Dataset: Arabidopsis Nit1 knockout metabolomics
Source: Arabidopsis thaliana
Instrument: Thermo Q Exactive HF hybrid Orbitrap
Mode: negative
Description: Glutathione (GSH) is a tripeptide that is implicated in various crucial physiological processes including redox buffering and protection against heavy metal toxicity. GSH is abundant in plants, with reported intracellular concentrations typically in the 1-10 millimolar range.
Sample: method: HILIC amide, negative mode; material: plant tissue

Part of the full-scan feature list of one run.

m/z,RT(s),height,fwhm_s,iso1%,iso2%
111.008,521,4.0e5,2,-,-
146.053,523,2.3e6,5,-,-
135.029,523,2.2e6,2,-,-
129.018,523,2.1e6,5,-,-
325.057,523,1.3e6,7,11,-
321.142,523,1.3e6,3,-,-
242.052,523,1.3e6,4,-,-
343.124,523,1.2e6,3,-,-
88.987,523,7.8e5,3,-,-
193.035,523,6.2e5,4,-,-
371.166,523,6.1e5,2,-,-
132.029,523,5.6e5,3,-,-
146.058,523,5.1e5,2,-,-
99.008,523,4.9e5,4,-,-
105.018,523,4.6e5,4,-,-
219.098,523,4.5e5,3,-,-
272.066,523,4.4e5,3,-,-
117.018,523,4.0e5,4,-,-
278.052,523,3.9e5,3,-,-
514.168,523,3.6e5,2,-,-
219.051,523,3.4e5,4,-,-
365.105,523,3.3e5,2,-,-
75.007,523,3.0e5,5,-,-
91.002,523,1.9e6,2,-,-
158.045,523,1.4e6,3,-,-
182.996,523,1.3e6,3,-,-
221.030,523,1.2e6,5,-,-
202.035,523,9.6e5,5,-,-
87.008,523,9.4e5,6,-,-
150.022,523,8.8e5,3,-,-
108.011,523,8.2e5,3,-,-
209.030,523,8.1e5,4,-,-
96.044,523,8.0e5,4,-,-
516.205,523,7.9e5,2,-,-
210.070,523,7.8e5,5,-,-
215.032,523,6.6e5,3,-,-
194.012,523,6.5e5,2,-,-
235.046,523,6.2e5,5,-,-
286.105,523,4.9e5,2,-,-
234.025,523,4.3e5,3,-,-
283.050,523,4.1e5,7,-,-
218.067,523,4.0e5,2,-,-
161.045,523,3.9e5,7,-,-
295.067,523,3.6e5,2,-,-
217.083,523,3.5e5,2,-,-
278.982,523,3.2e5,2,-,-
142.014,523,2.7e5,4,-,-
207.051,524,2.2e6,5,7,28
221.066,524,1.1e6,5,-,-
389.145,524,8.5e5,2,-,-
248.078,524,5.0e5,3,-,-
132.029,524,4.6e5,2,-,-
163.024,524,4.0e5,5,-,-
275.041,524,3.9e5,3,-,-
419.047,524,3.7e5,4,-,-
259.066,524,2.9e5,2,-,-
489.166,524,2.7e5,2,-,-
217.029,524,2.1e5,3,-,-
306.049,524,2.0e5,6,-,-
556.166,524,1.1e6,2,-,-
251.041,524,1.0e6,5,-,-
231.023,524,1.0e6,5,-,-
604.174,524,3.5e5,2,-,-
383.084,524,3.4e5,3,-,-
265.057,524,2.9e5,4,-,-
367.052,524,2.3e5,8,-,-
477.113,524,6.5e5,3,13,-
429.105,524,3.2e5,2,-,-
299.026,525,7.2e5,3,-,-
118.050,526,3.2e5,9,-,-
347.035,526,3.4e5,6,13,-
133.008,526,3.3e5,4,-,-
188.056,526,3.3e5,6,-,-
227.937,526,2.3e5,4,-,-
219.098,527,2.7e5,2,-,-
248.922,527,2.0e5,5,-,-
267.072,528,1.7e6,3,11,-
332.084,529,1.8e6,3,9,3
370.111,529,8.6e5,3,10,2
196.009,529,3.1e5,4,-,-
269.088,529,2.9e5,3,-,-
149.045,530,2.8e6,3,5,-
135.029,530,2.4e6,3,5,-
163.060,530,1.2e6,3,8,-
131.045,530,9.9e5,3,-,-
104.034,530,6.4e5,2,-,-
101.023,530,5.8e5,10,-,-
480.094,530,4.8e5,2,21,-
341.109,530,3.7e5,4,17,-
118.050,530,3.1e5,6,-,-
358.159,530,2.8e5,3,-,-
353.121,530,2.7e5,2,-,-
133.050,530,2.6e5,3,-,-
129.018,530,4.8e5,3,-,-
228.036,530,3.4e5,3,-,-
129.975,530,2.8e5,3,-,-
210.070,530,2.5e5,3,-,-
112.984,531,7.5e5,15,-,-
326.132,531,3.8e5,4,11,-
448.224,531,3.7e5,4,-,-
377.086,531,3.6e5,5,-,-
507.157,531,2.7e5,3,-,-
455.102,531,2.3e5,3,-,-
579.179,531,2.0e5,5,25,-
475.131,532,1.1e6,3,16,-
254.016,532,4.5e5,7,6,-
250.018,532,3.2e5,8,-,-
217.992,532,2.9e6,8,4,1
133.041,532,3.9e5,6,-,-
289.018,532,2.9e5,10,-,-
288.120,532,2.5e5,3,-,-
322.039,532,2.4e5,7,-,-
171.006,533,8.8e5,5,3,-
317.055,534,2.2e6,3,9,4
227.937,534,2.3e5,6,-,-
406.121,535,1.2e6,3,13,4
133.007,535,3.5e5,9,-,-
343.125,535,2.1e5,3,15,-
248.922,535,2.8e5,6,-,-
128.034,536,2.4e6,3,-,-
346.056,536,1.0e6,4,10,2
480.094,536,9.0e5,2,21,5
133.019,536,4.0e5,34,-,-
96.968,536,2.9e5,8,-,-
371.095,536,2.0e5,2,-,-
299.100,536,9.9e5,3,11,-
132.984,536,4.0e5,5,-,-
267.072,537,1.4e6,5,10,-
129.018,537,3.1e5,9,5,-
217.083,537,8.4e5,3,7,-
328.059,537,7.3e5,5,-,-
101.023,537,5.5e5,2,-,-
187.941,537,3.1e5,19,-,-
91.002,538,2.1e6,22,-,-
231.932,538,1.1e6,22,-,-
76.519,538,4.8e5,3,-,-
89.023,538,4.7e5,2,-,-
132.986,538,4.0e5,4,-,-
613.162,539,1.2e6,3,26,12
147.029,539,9.9e5,10,-,-
133.041,539,4.1e5,9,-,-
272.089,539,2.8e5,3,-,-
76.520,539,2.6e5,3,-,-
128.034,539,2.4e6,4,-,-
635.144,539,9.1e5,3,21,-
544.146,539,2.0e5,4,25,-
249.055,540,7.8e5,3,12,5
101.023,540,5.2e5,2,-,-
391.055,540,3.3e5,3,-,-
404.105,541,9.2e5,3,10,2
323.029,541,1.5e6,5,10,-
96.968,542,3.4e5,2,-,-
113.034,542,4.7e5,2,-,-
566.115,542,4.2e5,3,24,-
549.163,542,3.3e5,3,21,-
132.986,542,2.9e5,5,-,-
485.164,543,2.3e6,2,18,4
224.067,543,8.1e5,3,9,-
264.060,543,6.0e5,3,10,-
507.146,543,5.4e5,3,18,-
480.148,543,3.8e5,3,20,-
60.519,543,2.1e5,3,-,-
529.128,543,2.0e5,3,24,-
128.034,543,2.6e6,10,-,-
327.056,543,5.4e5,4,-,-
132.029,543,3.0e5,5,-,-
276.073,544,4.6e5,5,9,-
96.968,544,3.7e5,3,-,-
146.965,545,1.5e6,3,-,-
217.992,545,8.9e5,3,5,-
101.023,545,5.1e5,1,-,-
87.007,545,5.4e5,2,-,-
220.026,546,2.7e5,2,-,-
101.023,546,6.7e5,12,-,-
111.008,546,3.0e5,2,-,-
75.007,546,2.4e5,5,-,-
147.029,547,2.0e6,12,6,-
239.077,547,1.1e6,3,6,-
177.040,547,7.0e5,7,-,-
251.989,547,4.4e5,7,-,-
221.030,547,2.8e5,7,-,-
319.031,547,2.7e5,8,-,-
229.012,547,2.2e5,9,-,-
278.052,547,2.0e5,2,-,-
207.051,547,2.8e6,7,8,6
168.980,547,1.7e6,3,-,-
91.058,547,1.7e6,3,-,-
114.019,547,1.5e6,3,-,-
134.042,547,1.5e6,2,-,-
305.045,547,1.4e6,9,-,-
87.007,547,1.3e6,5,4,-
193.035,547,1.1e6,6,-,-
225.004,547,9.9e5,9,-,-
290.069,547,9.2e5,4,7,-
129.018,547,8.8e5,7,5,-
71.012,547,8.0e5,6,-,-
251.041,547,7.3e5,8,-,-
175.024,547,6.4e5,11,-,-
209.030,547,5.7e5,9,-,-
89.023,547,5.4e5,16,-,-
